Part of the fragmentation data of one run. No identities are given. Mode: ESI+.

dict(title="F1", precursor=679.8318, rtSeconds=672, mz=np.array([117.0952, 175.1372, 186.1272, 233.1761, 331.2128, 342.2255, 351.2276, 371.2426, 380.2479, 380.7497, 389.2533, 409.2701, 409.7715, 429.2860, 438.2898, 438.7932, 447.2957, 467.3112, 467.8088, 496.3318, 496.8315, 505.3362, 525.3517, 525.8568, 554.3707, 563.3769, 677.4561, 677.9598]), int=np.array([339, 359, 397, 263, 278, 421, 580, 307, 536, 332, 630, 727, 384, 259, 904, 561, 813, 999, 401, 761, 374, 432, 488, 286, 357, 308, 374, 266]))

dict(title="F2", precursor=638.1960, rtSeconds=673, mz=np.array([424.2681, 482.3051, 511.3445, 511.8436, 555.3662, 635.3931, 636.4100]), int=np.array([750, 729, 662, 682, 641, 999, 668]))

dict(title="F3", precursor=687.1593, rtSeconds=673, mz=np.array([117.0950, 371.2421, 380.2484, 389.2525, 409.2673, 409.7713, 438.2896, 438.7921, 447.2947, 467.3110, 467.8152, 496.3326, 505.3346, 525.3494, 563.3790, 621.4188, 679.4614, 685.4540]), int=np.array([323, 262, 326, 572, 508, 294, 586, 271, 602, 537, 262, 402, 455, 316, 460, 487, 581, 999]))

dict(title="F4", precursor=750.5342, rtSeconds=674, mz=np.array([351.2267, 380.2448, 388.2403, 388.7463, 389.2536, 409.2711, 438.2898, 446.2893, 447.2964, 453.2942, 467.3094, 475.3106, 489.3210, 496.8283, 504.3282, 505.3391, 533.3495, 533.8549, 562.3714, 563.3810, 621.4124, 679.4550, 686.8004, 687.1368, 701.4837, 701.8083, 702.1505, 737.5092]), int=np.array([412, 424, 436, 482, 517, 398, 664, 635, 603, 503, 426, 547, 400, 400, 513, 500, 446, 406, 432, 545, 392, 477, 691, 798, 999, 674, 664, 426]))

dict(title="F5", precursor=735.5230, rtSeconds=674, mz=np.array([117.0980, 132.1040, 175.1360, 380.2509, 389.2540, 409.2705, 424.2762, 447.2995, 477.3027, 496.3323, 511.3372, 525.3539, 540.3538, 593.3907, 621.4113, 680.4612, 686.8014, 687.1413, 687.4716, 687.8108, 688.1389, 709.4709, 716.1544, 716.4851, 716.8253, 717.1703, 731.8359, 733.4891]), int=np.array([123, 206, 165, 131, 131, 165, 214, 145, 117, 167, 124, 166, 127, 120, 118, 123, 781, 999, 527, 212, 162, 183, 276, 370, 212, 114, 251, 153]))

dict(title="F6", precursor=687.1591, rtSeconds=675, mz=np.array([117.0962, 380.2489, 389.2530, 409.2709, 438.2909, 447.2946, 467.3108, 467.8134, 496.3321, 505.3340, 525.3513, 563.3780, 621.4177, 679.4606, 685.4556]), int=np.array([265, 253, 385, 553, 464, 522, 447, 256, 369, 381, 296, 352, 419, 488, 999]))

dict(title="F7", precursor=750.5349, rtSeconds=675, mz=np.array([117.0934, 175.1365, 380.2504, 409.2743, 417.2682, 438.2900, 446.2807, 475.3104, 482.3124, 504.3273, 525.3494, 533.3502, 562.3669, 563.3735, 621.4185, 679.4630, 686.8010, 687.1346, 687.4705, 701.4806, 701.8116, 702.1450, 735.5074, 737.5014, 747.7484]), int=np.array([462, 509, 728, 704, 826, 638, 569, 735, 464, 533, 438, 670, 500, 460, 438, 470, 599, 999, 509, 775, 525, 553, 541, 511, 432]))

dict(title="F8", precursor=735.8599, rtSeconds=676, mz=np.array([117.0945, 186.1268, 313.1994, 380.2511, 395.2538, 409.2675, 419.2658, 424.2755, 438.2838, 447.2945, 453.2976, 453.7987, 467.3100, 482.3129, 496.3311, 525.3533, 621.4207, 679.4579, 686.8044, 687.1344, 687.4741, 687.8098, 688.1434, 709.4665, 716.1534, 716.4907, 732.9847, 733.2461]), int=np.array([201, 301, 231, 228, 324, 303, 212, 353, 211, 234, 309, 211, 298, 302, 252, 271, 247, 221, 845, 999, 882, 331, 309, 200, 331, 238, 238, 207]))

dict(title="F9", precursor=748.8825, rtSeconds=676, mz=np.array([175.1382, 389.2506, 409.2672, 417.2611, 438.2928, 446.2896, 447.2968, 467.3180, 475.3095, 489.3241, 496.3279, 504.3263, 533.3510, 562.3710, 563.3738, 621.4154, 679.4582, 686.8083, 687.1370, 695.4573, 701.4793, 701.8189, 737.4975, 745.1749, 745.5043, 745.8481, 747.0060]), int=np.array([300, 240, 375, 248, 269, 293, 396, 373, 352, 282, 283, 277, 260, 300, 270, 243, 274, 314, 560, 301, 460, 428, 324, 555, 999, 517, 282]))

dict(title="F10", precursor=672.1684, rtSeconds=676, mz=np.array([87.0487, 99.0849, 108.0901, 115.0798, 117.0949, 137.1143, 157.1242, 166.1309, 175.1357, 215.1531, 233.1779, 389.2506, 424.2797, 446.2865, 447.2948, 448.2987, 475.3074, 505.3318, 563.3799, 621.4173, 655.6979, 667.4051, 668.4666, 668.7948, 669.1281, 669.7227, 669.9659, 670.4665]), int=np.array([628, 407, 540, 535, 999, 349, 329, 461, 785, 217, 251, 538, 195, 267, 355, 212, 195, 618, 546, 254, 210, 193, 659, 338, 501, 199, 210, 345]))

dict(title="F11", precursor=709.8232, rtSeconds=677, mz=np.array([686.8025, 687.1384, 687.4720, 687.8060, 688.1412, 688.4754, 706.1425, 706.4830, 706.8240, 707.4706, 707.7167, 707.9683, 708.2202]), int=np.array([862, 999, 752, 358, 136, 39, 52, 70, 49, 109, 98, 93, 42]))

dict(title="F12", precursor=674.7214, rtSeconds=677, mz=np.array([87.0490, 99.0852, 108.0905, 117.0954, 157.1259, 175.1363, 186.1244, 233.1795, 351.2249, 380.2468, 389.2537, 409.2679, 409.7701, 438.2930, 438.7983, 447.2950, 467.3070, 467.8186, 487.3266, 496.3314, 505.3307, 525.3537, 563.3712, 564.3823, 603.4059, 621.4175, 671.1944, 671.4457]), int=np.array([321, 355, 391, 999, 353, 628, 268, 367, 285, 449, 533, 711, 229, 706, 246, 731, 352, 277, 331, 587, 484, 491, 308, 268, 237, 389, 395, 367]))

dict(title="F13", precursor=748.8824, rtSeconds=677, mz=np.array([175.1362, 388.2374, 389.2513, 405.2476, 409.2652, 424.2703, 438.2917, 446.2868, 447.2892, 467.3078, 475.3069, 496.3363, 504.3245, 505.3394, 533.8481, 591.3918, 679.4568, 686.8068, 687.1401, 687.8036, 701.4819, 701.8126, 737.4931, 745.1609, 745.5042, 745.8353, 746.1725, 746.7640]), int=np.array([324, 520, 327, 419, 359, 346, 606, 430, 402, 412, 428, 412, 640, 385, 468, 500, 340, 956, 737, 305, 490, 509, 451, 999, 904, 539, 593, 346]))

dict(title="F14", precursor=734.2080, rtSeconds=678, mz=np.array([117.0964, 175.1365, 366.2340, 389.2494, 395.2580, 409.2674, 419.2661, 447.2923, 453.2943, 467.3060, 482.3123, 496.3315, 496.8332, 505.3357, 554.3707, 563.3746, 569.3784, 621.4147, 679.4635, 686.8041, 687.1372, 687.4688, 687.8043, 709.4730, 730.8334, 731.1615, 731.5023]), int=np.array([215, 190, 201, 195, 264, 286, 170, 258, 192, 267, 422, 244, 183, 270, 178, 274, 224, 243, 180, 999, 995, 582, 246, 335, 280, 320, 306]))

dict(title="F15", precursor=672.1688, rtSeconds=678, mz=np.array([87.0492, 99.0844, 108.0883, 115.0814, 117.0944, 137.1087, 157.1065, 157.1266, 166.1290, 175.1368, 177.1173, 233.1799, 273.1677, 389.2546, 411.2790, 505.3340, 519.3337, 563.3737, 564.3784, 621.4153, 655.6908, 661.4465, 668.4513, 668.7914, 669.1246, 669.4552, 669.9668, 670.4393]), int=np.array([471, 295, 809, 264, 428, 442, 312, 281, 519, 528, 209, 321, 245, 447, 205, 516, 231, 340, 243, 450, 309, 216, 214, 433, 281, 269, 219, 999]))

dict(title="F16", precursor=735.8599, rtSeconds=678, mz=np.array([99.0860, 117.0943, 175.1363, 395.2535, 409.2701, 419.2598, 424.2704, 438.2924, 447.2964, 453.2949, 467.3094, 482.8189, 496.3290, 511.3376, 540.3534, 569.3842, 621.4206, 679.4656, 686.8047, 687.1375, 687.4731, 709.4688, 732.9795, 733.2426, 733.4898]), int=np.array([355, 334, 376, 489, 339, 305, 450, 318, 351, 555, 423, 343, 325, 427, 424, 333, 325, 330, 651, 999, 948, 297, 288, 372, 385]))

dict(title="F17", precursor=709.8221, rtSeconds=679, mz=np.array([686.8011, 687.1375, 687.4722, 687.8046, 688.1411, 688.4758, 706.1479, 706.4811, 706.8170, 707.1490, 707.4680, 707.7177, 707.9700, 708.2200]), int=np.array([803, 999, 661, 333, 140, 49, 163, 163, 135, 57, 91, 82, 79, 44]))

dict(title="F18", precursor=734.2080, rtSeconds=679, mz=np.array([117.0942, 186.1266, 380.2472, 395.2512, 409.2694, 424.2737, 438.2867, 447.2913, 453.2951, 453.7961, 467.3081, 482.3163, 496.3336, 505.3381, 511.3328, 525.3490, 621.4116, 686.8026, 687.1335, 687.4720, 687.8016, 709.4694, 730.8352, 731.1616, 731.5007, 731.8338]), int=np.array([261, 231, 273, 273, 294, 263, 237, 243, 425, 302, 382, 251, 299, 211, 266, 204, 237, 954, 999, 707, 227, 249, 272, 224, 266, 263]))

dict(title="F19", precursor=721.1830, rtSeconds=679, mz=np.array([99.0847, 115.0790, 117.0964, 118.0915, 132.1051, 313.1992, 409.2704, 431.2872, 438.2927, 447.2922, 467.3070, 525.3564, 563.3774, 686.8055, 701.4745, 701.8154, 702.1480, 702.4814, 702.9833, 703.4779, 703.7298, 707.7247, 717.4890, 717.9940, 718.4721, 718.7265, 718.9776, 719.2263]), int=np.array([99, 103, 107, 118, 181, 95, 165, 116, 189, 119, 115, 98, 138, 104, 668, 999, 424, 181, 142, 217, 144, 103, 161, 98, 307, 393, 359, 148]))

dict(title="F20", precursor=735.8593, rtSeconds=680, mz=np.array([175.1364, 395.2545, 409.2679, 424.2804, 438.2884, 453.2946, 482.3220, 540.3581, 621.4254, 679.4659, 686.8043, 687.1449, 687.4774, 732.9863, 733.2357, 733.4927, 733.7394]), int=np.array([473, 533, 509, 528, 669, 761, 555, 582, 406, 394, 586, 923, 962, 616, 661, 999, 488]))

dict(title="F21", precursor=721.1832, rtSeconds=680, mz=np.array([117.0958, 132.1066, 175.1369, 375.2355, 402.2625, 409.2648, 447.2995, 489.3200, 496.3323, 547.8737, 621.4272, 701.4855, 701.8150, 702.1496, 703.2303, 703.4783, 718.2314, 718.4875, 718.7343, 718.9825, 719.2264, 719.4918]), int=np.array([511, 594, 253, 241, 402, 314, 238, 295, 261, 240, 329, 999, 472, 938, 402, 311, 243, 440, 634, 506, 372, 234]))

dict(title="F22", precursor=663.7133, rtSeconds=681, mz=np.array([133.0886, 144.0807, 446.2856, 570.3669, 583.3976, 635.4143, 644.6812, 649.4417, 660.1857, 660.4401, 660.6860, 661.4586]), int=np.array([533, 817, 478, 484, 466, 557, 545, 545, 612, 999, 690, 872]))

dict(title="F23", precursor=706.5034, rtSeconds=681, mz=np.array([686.8052, 687.1417, 687.4744, 687.8130, 688.1412, 692.4826, 702.8196, 702.9750, 703.1590, 703.2277, 703.4806, 703.7288, 703.9810, 704.2241]), int=np.array([910, 999, 583, 221, 94, 37, 83, 119, 58, 227, 236, 140, 60, 36]))

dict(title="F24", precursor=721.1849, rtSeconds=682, mz=np.array([132.1066, 157.1098, 175.1375, 179.1193, 186.1254, 380.2478, 402.2606, 409.2659, 431.2801, 431.7869, 438.2892, 447.2971, 460.3001, 467.3131, 496.3363, 505.3407, 547.3674, 665.4442, 679.4620, 701.4865, 701.8164, 703.2303, 703.4857, 718.4843, 718.7225, 718.9778, 719.2406]), int=np.array([549, 363, 496, 363, 391, 491, 396, 510, 429, 483, 654, 372, 401, 378, 479, 367, 416, 503, 483, 999, 801, 394, 387, 505, 420, 534, 516]))

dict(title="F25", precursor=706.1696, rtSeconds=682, mz=np.array([117.0960, 389.2536, 409.7780, 438.2962, 447.2890, 467.3112, 496.3395, 505.3372, 563.3840, 621.4181, 679.4708, 685.7064, 686.2114, 686.8058, 687.1419, 687.4766, 687.7327, 687.8083, 688.1432, 702.4828, 702.8103, 702.9794, 703.1583, 703.2267, 703.4789, 703.7297, 703.9843, 704.2285]), int=np.array([44, 48, 34, 45, 38, 38, 45, 38, 45, 61, 34, 74, 48, 952, 999, 586, 34, 287, 53, 225, 121, 301, 93, 379, 367, 241, 80, 53]))

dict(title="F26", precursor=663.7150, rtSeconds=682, mz=np.array([89.0648, 158.9670, 226.9542, 345.2043, 396.2411, 410.2603, 417.2657, 421.9139, 446.2906, 453.2943, 475.3107, 512.8301, 527.3547, 534.3458, 562.3708, 635.4107, 652.4334, 660.1918, 660.4415, 660.6937, 661.4178]), int=np.array([409, 387, 331, 474, 525, 336, 327, 370, 534, 512, 512, 504, 349, 327, 409, 452, 370, 904, 999, 400, 603]))

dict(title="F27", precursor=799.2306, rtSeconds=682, mz=np.array([175.1368, 380.2493, 389.2517, 409.2676, 409.7766, 438.2942, 447.2942, 496.3381, 496.8419, 525.3510, 554.3654, 679.4608, 686.8083, 687.1392, 687.4680, 687.8183, 720.8222, 721.1594, 721.4917, 721.8416, 735.8314, 736.1813, 737.5101, 750.5074, 750.8448, 767.5135, 795.5289, 797.5486]), int=np.array([300, 287, 333, 659, 699, 488, 290, 359, 343, 999, 333, 396, 610, 864, 333, 307, 376, 659, 330, 284, 719, 593, 297, 330, 485, 284, 409, 307]))

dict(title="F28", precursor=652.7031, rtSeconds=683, mz=np.array([226.9549, 352.2180, 424.2667, 438.7915, 453.2958, 584.3951, 606.3994, 649.1081, 649.1823, 649.4329, 649.6810, 649.9376, 650.2673, 650.4180]), int=np.array([231, 231, 223, 218, 212, 210, 282, 215, 999, 690, 263, 553, 220, 368]))

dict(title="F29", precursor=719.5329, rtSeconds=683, mz=np.array([175.1357, 313.2039, 389.2479, 402.2614, 409.2728, 431.2814, 433.2773, 438.2894, 438.7961, 447.2899, 460.3025, 467.3101, 489.3298, 489.8271, 505.3349, 518.3465, 563.3799, 621.4158, 665.4474, 679.4600, 716.1577, 716.4875, 716.8266, 717.5031]), int=np.array([427, 340, 505, 332, 567, 549, 432, 342, 338, 399, 707, 433, 403, 421, 374, 448, 415, 362, 351, 432, 445, 999, 424, 362]))

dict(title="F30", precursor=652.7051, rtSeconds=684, mz=np.array([133.0898, 216.9277, 388.2521, 497.3263, 526.3394, 649.1835, 649.4290, 649.7000, 650.2582, 650.4240]), int=np.array([249, 220, 203, 185, 183, 340, 999, 201, 166, 255]))

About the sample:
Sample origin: Mus musculus
Acquired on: impact
Preparation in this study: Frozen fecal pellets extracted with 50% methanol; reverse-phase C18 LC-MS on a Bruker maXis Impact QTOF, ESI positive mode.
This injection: health: healthy; time: day 24 post-infection; treatment: uninfected control; extract: 50% methanol; material: feces; infection phase: post; latitude and longitude as deposited: 32.84 N, 117.26 W; method: LC-MS C18 positive ESI, maXis Impact
Tags: Chagas, fecal, Trypanosoma cruzi
